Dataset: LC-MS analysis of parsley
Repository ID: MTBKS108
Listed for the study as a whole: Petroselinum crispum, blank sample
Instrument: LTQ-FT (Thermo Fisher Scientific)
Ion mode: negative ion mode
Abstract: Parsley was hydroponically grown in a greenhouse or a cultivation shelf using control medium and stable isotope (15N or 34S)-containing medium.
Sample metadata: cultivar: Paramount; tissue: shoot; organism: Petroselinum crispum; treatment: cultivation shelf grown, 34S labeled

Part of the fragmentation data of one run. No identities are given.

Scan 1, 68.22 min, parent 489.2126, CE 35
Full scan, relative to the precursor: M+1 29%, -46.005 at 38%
m/e	471.253	453.104	445.493	444.148	443.281	442.133	383.218	377.210	327.166	317.237
I	17	8	7	8	100	16	7	14	7	8

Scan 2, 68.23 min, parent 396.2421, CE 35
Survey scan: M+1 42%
m/e	352.418	336.286	182.083
I	1	100	13

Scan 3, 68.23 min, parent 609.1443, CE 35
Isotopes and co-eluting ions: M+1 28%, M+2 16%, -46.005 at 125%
m/e	591.244	590.366	565.367	562.734	491.231	472.263	451.476	400.493	293.331	271.240
I	70	91	100	35	56	43	32	41	29	33

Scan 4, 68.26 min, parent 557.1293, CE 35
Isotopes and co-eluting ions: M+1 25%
m/e	542.529	525.577	521.063	513.170	471.268	469.366	435.133	349.156
I	1	1	1	100	3	1	1	2

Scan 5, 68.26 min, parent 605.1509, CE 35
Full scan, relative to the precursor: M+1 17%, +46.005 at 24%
m/e	586.219	568.825	563.311	545.295	473.290	455.206	443.175	311.163	270.099	269.015
I	3	2	79	46	40	3	11	6	4	100

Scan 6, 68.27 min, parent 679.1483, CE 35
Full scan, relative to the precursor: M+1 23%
m/e	661.111	648.489	647.654	635.354	631.277	626.802	591.057	575.221	467.234	333.095
I	4	3	4	100	2	2	5	3	3	3

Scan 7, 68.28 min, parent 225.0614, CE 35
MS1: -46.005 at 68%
m/e	208.882	207.036	205.092	197.195	181.081	179.030	177.052	164.996	152.898	139.008
I	6	100	2	4	9	51	1	8	1	2

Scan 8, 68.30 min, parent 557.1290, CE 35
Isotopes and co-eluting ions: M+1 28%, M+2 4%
m/e	539.419	513.193	511.460	510.682	497.586	483.358	471.238	417.319	349.239
I	2	100	2	2	2	1	4	3	2

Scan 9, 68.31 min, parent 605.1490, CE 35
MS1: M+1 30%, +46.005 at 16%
m/e	586.961	563.335	545.264	473.237	455.275	443.229	382.877	310.960	269.140	268.144
I	3	60	34	30	2	6	2	2	100	2

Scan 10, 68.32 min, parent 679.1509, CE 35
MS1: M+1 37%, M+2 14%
m/e	661.650	660.654	656.898	652.284	647.376	635.290	616.963	615.002	599.228	465.506
I	4	4	2	2	2	100	3	2	3	2

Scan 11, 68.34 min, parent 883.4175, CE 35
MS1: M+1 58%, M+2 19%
m/e	864.665	830.176	813.858	741.440	739.530	737.651	719.190	711.106	658.247	643.643
I	100	31	38	32	30	46	41	44	36	48

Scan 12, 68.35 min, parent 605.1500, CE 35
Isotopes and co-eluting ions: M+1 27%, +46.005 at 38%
m/e	587.253	563.268	560.553	545.248	473.278	443.308	431.329	311.104	269.144	268.063
I	2	74	4	44	37	2	2	4	100	3

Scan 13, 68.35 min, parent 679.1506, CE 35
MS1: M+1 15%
m/e	661.275	646.499	643.029	635.308	633.576	591.776	584.401	575.411	501.112	482.387
I	5	1	3	100	3	1	1	2	1	2

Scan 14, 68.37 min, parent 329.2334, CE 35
m/e	311.283	309.295	293.216	291.316	249.194	229.113	213.105	211.204	201.176	171.111
I	100	23	42	9	7	7	18	10	24	21

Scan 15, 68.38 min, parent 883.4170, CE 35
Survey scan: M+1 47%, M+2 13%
m/e	864.954	847.306	845.944	839.325	837.793	811.286	761.479	689.352	513.862	507.308
I	56	54	100	88	33	24	26	27	26	28

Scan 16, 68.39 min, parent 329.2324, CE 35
m/e	311.289	309.208	293.297	291.329	285.157	213.147	211.085	201.185	171.097	167.159
I	100	20	32	9	10	12	9	22	16	5

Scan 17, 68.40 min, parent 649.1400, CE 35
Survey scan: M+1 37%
m/e	632.454	606.392	605.783	603.562	587.676	573.617	521.346	483.681	465.465	450.122
I	16	100	18	39	9	11	10	9	14	16

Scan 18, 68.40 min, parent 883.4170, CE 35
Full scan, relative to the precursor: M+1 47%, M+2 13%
m/e	865.803	862.189	857.180	841.183	840.164	810.809	796.716	706.006	507.283	474.137
I	100	48	48	88	56	28	26	36	40	43

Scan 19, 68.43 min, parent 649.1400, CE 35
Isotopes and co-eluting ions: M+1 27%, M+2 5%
m/e	631.303	630.177	606.703	605.329	604.533	603.490	598.930	595.261	465.357	397.400
I	6	3	2	100	4	5	2	4	2	2

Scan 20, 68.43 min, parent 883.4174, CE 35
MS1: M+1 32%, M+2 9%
m/e	865.570	864.800	840.354	839.535	837.592	815.293	763.502	741.058	405.337	370.444
I	72	100	46	52	58	26	79	35	79	33

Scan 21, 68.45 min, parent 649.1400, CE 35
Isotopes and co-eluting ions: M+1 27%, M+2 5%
m/e	631.311	614.279	606.314	605.336	604.268	573.460	554.239	487.246	465.323	397.108
I	9	15	100	22	34	4	4	4	20	10

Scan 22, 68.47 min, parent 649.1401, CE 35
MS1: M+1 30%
m/e	631.544	610.720	605.216	604.588	603.671	602.685	565.173	482.899	457.182	448.449
I	4	2	100	8	3	4	2	2	2	2

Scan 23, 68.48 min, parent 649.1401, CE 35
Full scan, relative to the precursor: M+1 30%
m/e	632.262	631.316	613.362	612.427	606.251	603.950	587.481	581.776	465.354	415.286
I	15	21	16	11	100	23	7	9	17	18

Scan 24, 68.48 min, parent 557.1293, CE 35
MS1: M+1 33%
m/e	543.968	540.539	539.247	521.347	514.257	495.912	472.314	373.183	350.217	349.179
I	2	2	3	2	100	2	7	2	3	3

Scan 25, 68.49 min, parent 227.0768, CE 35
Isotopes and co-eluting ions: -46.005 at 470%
m/e	211.122	209.169	207.037	199.068	194.981	183.121	181.084	169.016	159.073	98.897
I	4	23	12	2	2	12	100	3	2	3

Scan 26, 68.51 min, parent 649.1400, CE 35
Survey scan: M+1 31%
m/e	639.741	613.401	611.267	605.859	605.210	595.649	587.890	563.118	465.383	397.321
I	3	4	3	2	100	4	2	3	4	2

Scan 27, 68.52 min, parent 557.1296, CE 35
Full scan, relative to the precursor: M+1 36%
m/e	549.583	539.511	516.147	514.164	513.445	511.356	472.390	469.928	371.206	350.021
I	3	8	4	100	11	5	3	6	3	6

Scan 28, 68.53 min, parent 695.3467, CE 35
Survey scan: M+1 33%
m/e	677.351	676.268	651.175	649.243	636.694	631.220	619.433	610.989	415.362	397.150
I	5	6	20	100	7	14	13	6	4	7

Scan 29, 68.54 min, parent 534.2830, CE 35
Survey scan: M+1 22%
m/e	520.258	516.500	489.753	488.651	487.673	481.668	475.174	474.335	473.666	438.311
I	4	10	3	3	4	5	5	100	4	3

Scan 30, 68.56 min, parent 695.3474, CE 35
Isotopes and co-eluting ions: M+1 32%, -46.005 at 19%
m/e	677.454	665.182	652.675	651.332	649.191	630.984	519.512	415.248	397.153	291.147
I	7	12	4	17	100	3	3	6	9	4

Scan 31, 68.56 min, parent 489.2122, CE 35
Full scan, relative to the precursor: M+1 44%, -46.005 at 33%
m/e	471.046	470.370	445.245	443.219	420.466	417.238	405.216	381.082	351.264	345.291
I	51	24	32	100	40	20	19	35	31	22

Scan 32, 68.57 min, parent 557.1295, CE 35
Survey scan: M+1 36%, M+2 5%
m/e	539.276	529.791	514.387	513.690	512.307	474.271	472.157	436.285	426.850	205.199
I	7	3	100	15	4	3	2	4	3	3

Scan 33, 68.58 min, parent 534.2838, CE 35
m/e	516.303	512.189	498.223	496.479	488.355	474.341	472.758	451.881	438.238	310.785
I	5	7	5	3	2	100	3	2	4	4

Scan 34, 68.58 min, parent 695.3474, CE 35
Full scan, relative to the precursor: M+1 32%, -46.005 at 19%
m/e	664.308	650.383	649.749	633.093	631.917	624.559	581.532	523.974	458.387	397.902
I	5	100	18	5	10	6	5	5	5	6

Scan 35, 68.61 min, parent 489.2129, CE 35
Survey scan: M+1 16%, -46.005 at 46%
m/e	470.659	469.535	453.420	444.530	443.327	429.190	415.949	337.087	284.975	237.038
I	40	46	55	28	100	39	33	25	36	25

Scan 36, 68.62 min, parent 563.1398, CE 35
m/e	545.389	517.157	443.239	431.188	413.375	409.401	371.073	311.019	293.179	269.101
I	1	2	4	16	2	1	1	2	1	100

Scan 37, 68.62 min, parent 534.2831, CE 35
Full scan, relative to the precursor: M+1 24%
m/e	517.401	516.272	498.199	494.714	490.342	474.314	473.652	446.128	343.195	285.138
I	5	21	8	17	17	100	11	6	6	14

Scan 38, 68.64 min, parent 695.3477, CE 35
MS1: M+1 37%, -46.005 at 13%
m/e	678.439	677.781	652.040	650.373	649.729	609.536	508.016	496.116	449.461	397.182
I	4	5	7	100	52	3	3	5	3	4

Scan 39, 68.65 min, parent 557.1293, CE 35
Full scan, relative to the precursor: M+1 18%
m/e	513.201	471.238	349.167
I	100	3	3

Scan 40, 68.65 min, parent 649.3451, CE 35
m/e	631.702	605.309	602.888	595.492	565.200	415.310	397.271	305.151	253.153	235.002
I	2	100	3	2	1	21	45	5	5	4

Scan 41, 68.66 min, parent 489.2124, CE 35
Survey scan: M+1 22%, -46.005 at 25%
m/e	471.413	460.287	454.349	445.126	442.943	433.102	393.368	381.211	336.229	330.256
I	47	16	60	33	100	20	32	30	19	22

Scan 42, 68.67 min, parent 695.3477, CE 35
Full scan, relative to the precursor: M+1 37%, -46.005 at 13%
m/e	679.729	651.211	650.433	635.846	634.445	629.008	415.365	398.303	337.033	291.336
I	26	100	13	9	12	9	13	11	11	9

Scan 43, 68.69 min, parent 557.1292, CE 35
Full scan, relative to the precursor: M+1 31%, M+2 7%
m/e	539.339	513.188	511.621	471.324	469.496	389.459	349.252
I	5	100	1	2	2	1	3

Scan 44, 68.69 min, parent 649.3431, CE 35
m/e	605.282	595.514	415.308	397.231	319.147	305.226	287.057	253.078	251.261	235.176
I	100	2	29	78	2	5	2	4	4	4

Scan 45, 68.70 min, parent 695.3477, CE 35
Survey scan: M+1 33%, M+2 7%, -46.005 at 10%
m/e	679.251	651.318	650.099	644.737	613.116	597.221	461.386	399.225	397.290	375.400
I	17	100	21	14	14	9	8	13	9	9

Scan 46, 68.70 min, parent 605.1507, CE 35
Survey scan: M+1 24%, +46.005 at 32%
m/e	589.897	587.504	586.385	563.317	545.272	473.182	443.221	311.212	269.128	268.120
I	2	2	2	64	32	26	2	4	100	3

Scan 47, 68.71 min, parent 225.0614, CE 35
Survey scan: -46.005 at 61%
m/e	208.966	207.101	204.989	194.876	181.176	179.025	168.056	138.926	92.969
I	5	100	2	2	9	62	1	1	2

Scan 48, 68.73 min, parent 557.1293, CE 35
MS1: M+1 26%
m/e	540.004	539.143	513.186	497.183	471.204	465.352	412.271
I	1	4	100	2	3	1	2

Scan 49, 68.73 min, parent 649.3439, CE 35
m/e	631.308	613.113	605.240	415.268	397.246	305.120	287.066	253.180	251.286	235.095
I	3	3	100	39	86	3	2	4	4	2

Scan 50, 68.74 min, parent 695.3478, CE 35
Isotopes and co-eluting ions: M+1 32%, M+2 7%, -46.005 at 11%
m/e	682.403	679.311	655.554	653.366	651.262	648.999	607.229	593.233	471.315	365.388
I	2	5	4	6	100	3	3	6	4	2

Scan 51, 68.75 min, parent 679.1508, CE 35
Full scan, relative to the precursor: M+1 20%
m/e	661.709	659.925	648.560	640.453	635.232	595.514	580.973	577.110	547.454	543.251
I	3	1	2	1	100	4	2	1	3	3

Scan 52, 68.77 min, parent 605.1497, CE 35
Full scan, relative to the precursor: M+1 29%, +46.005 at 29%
m/e	587.204	586.597	563.258	545.360	544.678	473.196	455.314	443.296	311.102	269.095
I	2	2	57	37	2	27	3	4	6	100

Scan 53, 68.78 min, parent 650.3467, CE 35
m/e	632.862	606.387	605.485	604.429	596.419	416.320	415.314	398.188	397.276	252.067
I	12	100	9	20	11	15	39	40	69	8

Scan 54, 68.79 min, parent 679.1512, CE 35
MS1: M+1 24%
m/e	664.292	661.248	635.303	633.401	632.739	589.303	557.587	552.818	544.923	515.416
I	4	3	100	2	3	2	1	2	2	2

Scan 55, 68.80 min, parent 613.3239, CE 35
m/e	596.066	595.412	569.446	567.495	551.458	539.515	523.494	416.277	359.401	295.310
I	5	100	8	4	4	3	5	3	7	3

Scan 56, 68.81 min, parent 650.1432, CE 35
m/e	606.440	605.776	595.496	416.271	415.281	405.135	398.225	397.176	253.107	235.122
I	10	6	3	3	41	3	10	100	3	5

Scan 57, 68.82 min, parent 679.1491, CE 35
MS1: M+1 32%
m/e	647.632	646.944	635.376	634.768	633.341	615.405	611.718	605.401	525.637	519.236
I	5	2	100	13	1	2	2	1	1	1

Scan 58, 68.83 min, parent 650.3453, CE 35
m/e	614.431	609.908	606.348	604.523	536.994	416.426	415.342	398.195	397.229	312.171
I	6	3	100	5	4	13	26	32	41	3

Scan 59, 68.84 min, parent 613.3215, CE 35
m/e	596.722	595.462	581.405	569.680	551.624	525.415	449.258	447.191	429.382	317.063
I	2	100	3	3	2	2	2	4	2	6

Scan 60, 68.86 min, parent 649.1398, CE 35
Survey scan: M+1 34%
m/e	630.440	613.044	605.268	602.755	595.507	483.673	415.360	397.228	253.259	251.247
I	6	6	100	6	5	4	46	48	4	4
